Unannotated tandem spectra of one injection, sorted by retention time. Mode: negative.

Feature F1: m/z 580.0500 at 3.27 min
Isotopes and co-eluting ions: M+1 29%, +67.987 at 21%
{"x": [580.050,574.153,560.043,559.034,491.049,367.036,215.930,86.967,81.998,78.958],
 "RelativeIntensity": [1000,10,22,12,15,90,9,7,7,13]}

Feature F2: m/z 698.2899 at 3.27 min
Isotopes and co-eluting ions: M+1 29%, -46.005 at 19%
{"x": [123.166,61.991,61.987,60.927,50.081],
 "RelativeIntensity": [161,214,1000,382,159]}

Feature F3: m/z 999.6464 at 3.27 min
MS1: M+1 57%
{"x": [704.215,651.418,478.291,363.861,301.706,281.249,167.853],
 "RelativeIntensity": [124,69,111,67,204,1000,60]}

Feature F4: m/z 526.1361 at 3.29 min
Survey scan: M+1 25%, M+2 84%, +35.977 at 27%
{"x": [453.107,197.894,168.891,159.878,157.862,155.883,141.867,126.880,125.872],
 "RelativeIntensity": [1000,32,73,37,165,58,123,384,640]}

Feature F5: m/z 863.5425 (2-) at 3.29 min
{"x": [1158.820,586.709,435.018,272.695,217.518,213.246,128.763],
 "RelativeIntensity": [160,169,452,158,1000,177,155]}

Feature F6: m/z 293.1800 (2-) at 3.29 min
{"x": [293.180,272.995,252.989,233.004,96.959,60.926],
 "RelativeIntensity": [1000,32,37,13,518,24]}

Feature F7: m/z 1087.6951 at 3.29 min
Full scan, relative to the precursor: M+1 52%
{"x": [704.270,704.155,506.329,312.799,301.704,281.250,176.973,146.880],
 "RelativeIntensity": [120,149,140,100,352,1000,79,87]}

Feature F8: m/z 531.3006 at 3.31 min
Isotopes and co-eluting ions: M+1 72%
{"x": [531.301,458.106,442.508,335.262,282.254,281.249,129.867,111.076,96.959,60.927,60.924],
 "RelativeIntensity": [1000,23,8,15,18,10,21,9,65,17,11]}

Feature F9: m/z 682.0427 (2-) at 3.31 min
{"x": [682.049,654.309,653.304,543.173,453.034,450.020,447.133,378.245,285.126,259.260,215.572,215.547,213.015,202.605,143.011,120.062,78.958,78.417,76.001,60.797,56.693,52.210],
 "RelativeIntensity": [98,89,103,67,358,57,60,56,67,64,549,115,141,50,79,53,1000,55,55,99,49,58]}

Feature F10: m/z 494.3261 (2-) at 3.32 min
{"x": [301.706,269.249,222.852,215.560,208.173,188.804,78.958,60.798,60.795],
 "RelativeIntensity": [27,1000,28,189,21,21,31,31,27]}

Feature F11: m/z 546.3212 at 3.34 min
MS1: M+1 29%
{"x": [439.790,429.176,349.275,307.063,281.249,256.943,190.964,146.974,140.011,132.968,103.919,78.958,55.987],
 "RelativeIntensity": [24,50,1000,26,285,27,96,90,24,24,47,45,23]}

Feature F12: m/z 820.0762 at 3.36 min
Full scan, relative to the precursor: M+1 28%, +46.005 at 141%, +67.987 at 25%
{"x": [820.079,237.214,215.253,215.232],
 "RelativeIntensity": [515,69,1000,89]}

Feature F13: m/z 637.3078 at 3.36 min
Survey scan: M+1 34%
{"x": [637.308,575.610,431.137,285.127,281.341,219.033,219.007,209.881,124.974,78.958],
 "RelativeIntensity": [639,65,91,91,48,140,149,49,56,1000]}

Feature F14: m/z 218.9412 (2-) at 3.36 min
{"x": [201.836,199.000,198.982,190.992,185.998,179.009,178.993,175.038,174.989,171.005,170.987,160.841,154.992,135.024,132.990,103.577,96.412,76.264,63.684,60.928,60.925,56.302],
 "RelativeIntensity": [150,560,404,369,112,113,520,216,1000,108,312,296,132,132,126,103,95,106,106,112,291,99]}

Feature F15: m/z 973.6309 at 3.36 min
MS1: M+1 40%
{"x": [739.436,703.199,664.701,478.292,465.940,281.249,255.234,181.877,75.003],
 "RelativeIntensity": [143,235,124,148,122,1000,418,149,121]}

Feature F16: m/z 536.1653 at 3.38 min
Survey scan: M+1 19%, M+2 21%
{"x": [463.133,453.349,451.181,427.856,419.147,414.343,381.728,344.705,281.249,270.735,189.949,180.936,148.909,148.047,141.914,123.901,122.893,103.920,82.868,78.958],
 "RelativeIntensity": [294,131,120,129,493,111,112,126,1000,136,191,991,336,103,190,219,326,227,110,184]}

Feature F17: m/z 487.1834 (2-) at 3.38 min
{"x": [487.184,451.459,446.992,392.406,377.904,376.230,336.618,301.660,292.062,290.300,289.297,288.294,259.107,237.882,173.058,157.860,73.040,62.269,60.925,56.841,56.025,51.061],
 "RelativeIntensity": [601,69,66,67,62,60,60,191,61,156,365,186,1000,61,72,61,776,64,149,65,64,70]}

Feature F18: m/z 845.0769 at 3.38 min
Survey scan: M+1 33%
{"x": [845.074,701.629,410.152,60.924,60.921],
 "RelativeIntensity": [1000,563,279,492,366]}

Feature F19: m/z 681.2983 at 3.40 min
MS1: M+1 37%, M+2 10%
{"x": [681.299,653.299,453.034,452.036,447.134,285.127,256.721,215.844,215.818,213.015,78.958],
 "RelativeIntensity": [648,358,122,89,138,173,63,226,456,79,1000]}

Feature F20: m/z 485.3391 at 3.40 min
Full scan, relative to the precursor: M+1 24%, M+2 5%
{"x": [288.293,219.023,214.048,196.038,78.958],
 "RelativeIntensity": [1000,25,31,66,33]}

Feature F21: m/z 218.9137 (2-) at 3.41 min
{"x": [215.830,215.804,199.000,198.982,190.992,179.010,178.993,175.037,174.990,170.987,160.842,151.339,132.990,95.257,60.762,53.672],
 "RelativeIntensity": [1000,374,737,312,340,149,720,215,927,316,214,114,165,111,264,126]}

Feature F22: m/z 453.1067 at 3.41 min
{"x": [453.106,380.092,256.237,255.233,215.818,197.040,196.038,183.879,157.862,140.011,139.888,126.880,125.872,78.958],
 "RelativeIntensity": [987,25,625,894,135,23,110,69,64,45,70,1000,489,83]}

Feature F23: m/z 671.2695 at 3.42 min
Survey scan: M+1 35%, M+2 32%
{"x": [220.273,108.983,93.524,60.926],
 "RelativeIntensity": [472,422,426,1000]}

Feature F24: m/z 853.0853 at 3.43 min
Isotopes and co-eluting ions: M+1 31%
{"x": [853.093,557.926,213.014,207.769,185.946,90.086,81.098,78.998],
 "RelativeIntensity": [1000,128,225,137,120,105,110,102]}

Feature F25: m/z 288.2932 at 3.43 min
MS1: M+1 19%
{"x": [288.293,268.984,240.989,228.990,215.065,215.039,60.928],
 "RelativeIntensity": [1000,11,9,7,66,11,14]}

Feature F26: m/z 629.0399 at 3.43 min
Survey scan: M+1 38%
{"x": [629.039,609.034,434.171,356.770,289.875,215.131,215.076,215.039,215.008,214.980,60.930,60.926],
 "RelativeIntensity": [1000,24,17,15,19,19,58,129,31,15,23,29]}

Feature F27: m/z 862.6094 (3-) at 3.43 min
{"x": [2408.036,2081.307,1282.276,702.857,629.042,587.237,558.000,521.551,276.683],
 "RelativeIntensity": [568,647,633,1000,692,589,535,618,564]}

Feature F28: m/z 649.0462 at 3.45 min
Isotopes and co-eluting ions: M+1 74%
{"x": [649.046,629.035,435.024,387.024,355.297,355.246,347.013,215.270,213.014,57.085],
 "RelativeIntensity": [1000,21,192,19,16,14,28,115,25,13]}

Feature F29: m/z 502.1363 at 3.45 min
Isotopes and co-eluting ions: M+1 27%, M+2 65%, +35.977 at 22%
{"x": [502.131,429.106,215.202,215.175,168.892,159.878,157.863,155.883,141.868,126.880,125.872],
 "RelativeIntensity": [31,1000,166,83,80,33,114,72,87,251,559]}

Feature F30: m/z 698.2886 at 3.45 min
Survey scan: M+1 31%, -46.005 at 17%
{"x": [371.777,208.950,154.859,61.987,60.923],
 "RelativeIntensity": [106,91,94,1000,253]}

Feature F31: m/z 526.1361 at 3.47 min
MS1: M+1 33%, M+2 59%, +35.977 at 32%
{"x": [453.106,183.879,168.891,159.879,157.862,155.883,141.868,126.880,125.872,60.927],
 "RelativeIntensity": [1000,32,71,35,191,57,117,347,607,40]}

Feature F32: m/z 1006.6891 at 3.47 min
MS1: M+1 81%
{"x": [841.814,485.338,478.295,288.294,281.249,216.781,216.756,150.075,79.084],
 "RelativeIntensity": [81,77,141,433,1000,149,417,69,64]}

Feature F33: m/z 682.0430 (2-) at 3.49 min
{"x": [682.042,654.300,653.309,650.056,467.889,453.034,447.134,351.524,294.847,285.125,215.383,215.357,213.015,143.011,78.958,63.272,60.832,56.451],
 "RelativeIntensity": [220,130,113,82,79,254,113,62,62,87,822,135,94,96,1000,62,118,67]}

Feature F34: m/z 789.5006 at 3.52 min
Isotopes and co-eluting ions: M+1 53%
{"x": [789.497,701.834,571.083,513.294,472.203,275.203,237.974,142.826,63.993,60.924,60.921,59.939],
 "RelativeIntensity": [712,219,135,152,152,1000,148,131,127,171,304,118]}

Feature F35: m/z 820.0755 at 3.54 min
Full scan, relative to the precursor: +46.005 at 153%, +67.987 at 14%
{"x": [820.079,219.022,170.023,102.997],
 "RelativeIntensity": [1000,528,178,126]}

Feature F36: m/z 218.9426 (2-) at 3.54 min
{"x": [199.000,198.982,190.991,182.216,179.009,178.993,175.037,174.989,170.987,160.842,158.893,154.992,135.024,132.990,129.867,83.093,60.925],
 "RelativeIntensity": [1000,488,415,121,206,653,223,722,375,267,131,231,159,268,126,138,390]}

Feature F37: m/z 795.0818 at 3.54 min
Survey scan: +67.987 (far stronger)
{"x": [795.084,741.394,683.180,305.303,215.116,215.090,213.015,109.900,84.933,66.907,60.914,60.910],
 "RelativeIntensity": [441,196,171,134,932,1000,177,124,121,112,257,183]}

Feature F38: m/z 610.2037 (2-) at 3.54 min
{"x": [610.208,574.230,448.008,381.135,338.235,326.505,242.893,215.148,215.121,215.087,215.054,215.029,200.881,186.866,123.142,93.099,88.666,86.800,78.958,73.619,60.927,60.911],
 "RelativeIntensity": [246,247,117,446,114,106,121,108,295,1000,225,128,733,131,106,109,94,112,148,105,144,149]}

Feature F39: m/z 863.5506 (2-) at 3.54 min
{"x": [702.748,319.853,291.115,275.142,213.014,99.074,60.922],
 "RelativeIntensity": [379,361,323,327,882,304,1000]}

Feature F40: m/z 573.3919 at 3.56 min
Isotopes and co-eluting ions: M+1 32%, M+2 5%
{"x": [513.370,288.293,248.130,224.069,168.043,152.995,78.958,60.928],
 "RelativeIntensity": [198,1000,20,105,30,35,71,45]}

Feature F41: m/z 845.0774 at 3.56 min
{"x": [845.074,209.195,154.978,80.996,68.082,60.035],
 "RelativeIntensity": [1000,572,479,505,475,473]}

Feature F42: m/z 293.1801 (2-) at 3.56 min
{"x": [293.180,272.996,252.991,215.944,96.959,92.995,60.747],
 "RelativeIntensity": [1000,39,36,82,554,12,21]}

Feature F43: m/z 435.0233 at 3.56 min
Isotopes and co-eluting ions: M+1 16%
{"x": [435.023,415.022,395.007,381.269,374.989,367.021,347.012,327.005,215.958,215.932,160.099,152.995,141.894,78.958],
 "RelativeIntensity": [1000,31,8,6,7,8,23,22,18,42,5,29,5,7]}

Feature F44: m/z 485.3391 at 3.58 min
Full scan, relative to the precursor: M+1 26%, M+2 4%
{"x": [485.339,288.293,214.048,196.038,140.011,78.958],
 "RelativeIntensity": [60,1000,23,95,40,50]}

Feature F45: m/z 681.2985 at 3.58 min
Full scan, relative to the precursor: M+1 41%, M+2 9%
{"x": [681.298,653.305,453.033,452.032,318.975,310.261,301.702,285.127,215.833,215.807,213.014,143.011,140.068,114.982,78.958,73.904],
 "RelativeIntensity": [479,288,465,291,72,63,117,152,595,165,240,124,63,59,1000,64]}

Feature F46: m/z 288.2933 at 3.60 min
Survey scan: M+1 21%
{"x": [288.293,268.983,228.988,60.926],
 "RelativeIntensity": [1000,6,5,6]}

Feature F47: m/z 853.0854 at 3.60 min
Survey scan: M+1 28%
{"x": [853.090,742.069,325.299,215.771,213.014,99.890,82.999],
 "RelativeIntensity": [1000,148,142,728,238,151,128]}

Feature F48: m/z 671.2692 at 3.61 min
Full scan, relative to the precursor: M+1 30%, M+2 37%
{"x": [387.298,301.716,230.872,204.780,90.863,60.945,60.931,60.923],
 "RelativeIntensity": [571,1000,575,612,651,601,716,912]}

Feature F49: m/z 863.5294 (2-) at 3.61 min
{"x": [703.033,650.048,580.052,435.020,301.657,222.782,162.412,155.616,153.600],
 "RelativeIntensity": [391,319,259,1000,677,274,261,217,218]}

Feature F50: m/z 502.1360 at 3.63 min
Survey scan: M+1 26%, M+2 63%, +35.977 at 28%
{"x": [502.136,429.106,197.895,168.892,159.878,157.862,155.883,141.868,126.880,125.872],
 "RelativeIntensity": [21,1000,24,67,33,122,59,116,284,639]}

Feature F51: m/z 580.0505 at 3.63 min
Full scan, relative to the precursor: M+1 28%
{"x": [580.050,560.045,559.036,491.046,471.038,367.035,295.264,81.113,78.958,60.926],
 "RelativeIntensity": [1000,22,20,17,7,80,8,6,15,20]}

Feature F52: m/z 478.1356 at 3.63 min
{"x": [405.106,281.249,196.038,140.011,125.873,78.958],
 "RelativeIntensity": [80,1000,89,31,44,45]}

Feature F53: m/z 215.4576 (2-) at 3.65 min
{"x": [197.119,195.990,195.026,195.006,194.987,182.860,166.992,165.804,157.863,153.128,128.995,127.870,126.880,125.872,116.995,90.957,78.465,60.743,60.740],
 "RelativeIntensity": [41,27,29,52,207,118,125,23,292,48,57,33,64,1000,44,22,21,41,20]}

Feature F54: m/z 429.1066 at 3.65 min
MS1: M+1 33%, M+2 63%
{"x": [429.106,408.990,157.862,148.909,128.877,127.870,126.880,125.873],
 "RelativeIntensity": [1000,27,65,18,51,38,747,407]}

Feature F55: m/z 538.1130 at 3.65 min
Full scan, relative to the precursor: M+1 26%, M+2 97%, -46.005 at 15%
{"x": [510.696,502.136,429.106,289.297,288.294,281.251,180.937,168.891,157.863,155.884,141.868,126.881,125.872,78.958,70.944],
 "RelativeIntensity": [49,67,1000,64,172,76,46,86,148,86,74,167,453,77,37]}

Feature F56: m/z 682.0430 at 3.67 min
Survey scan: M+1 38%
{"x": [682.042,662.091,654.304,650.057,453.034,323.199,239.012,213.015,143.010,117.999,105.981,94.032,78.958,60.924,56.919],
 "RelativeIntensity": [504,53,71,106,1000,39,60,367,198,40,38,38,292,85,37]}

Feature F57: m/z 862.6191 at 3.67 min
{"x": [703.031,633.252,301.708,213.013,178.047,60.922],
 "RelativeIntensity": [558,358,995,664,375,1000]}

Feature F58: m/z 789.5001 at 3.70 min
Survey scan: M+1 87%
{"x": [275.203,215.792,215.766,129.046],
 "RelativeIntensity": [894,1000,679,144]}

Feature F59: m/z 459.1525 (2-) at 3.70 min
{"x": [459.151,438.996,378.996,301.656,287.505,284.442,245.119,245.091,215.070,215.043,191.107,169.160,160.841,158.847,128.880,103.074,102.777,101.088,100.903,82.478,60.930,56.561],
 "RelativeIntensity": [257,38,34,62,33,31,54,1000,244,241,32,30,39,49,30,30,32,28,30,27,99,29]}

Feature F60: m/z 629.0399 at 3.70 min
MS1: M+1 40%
{"x": [629.040,609.029,397.793,215.057,215.031,169.093,151.103,60.927],
 "RelativeIntensity": [1000,37,16,173,83,18,16,41]}

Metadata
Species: Danio rerio
Mass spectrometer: Thermo Q Exactive HF-X Orbitrap
Preparation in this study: Whole zebrafish (4 weeks) homogenized in MTBE/methanol/water; upper phase dried, reconstituted in IPA. Reversed-phase C18 UPLC, Q Exactive, positive/negative switching, data-dependent MS/MS; LipidSearch.
Method: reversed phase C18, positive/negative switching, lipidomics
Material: muscle
Time: 4 weeks
Genotype: wild type
This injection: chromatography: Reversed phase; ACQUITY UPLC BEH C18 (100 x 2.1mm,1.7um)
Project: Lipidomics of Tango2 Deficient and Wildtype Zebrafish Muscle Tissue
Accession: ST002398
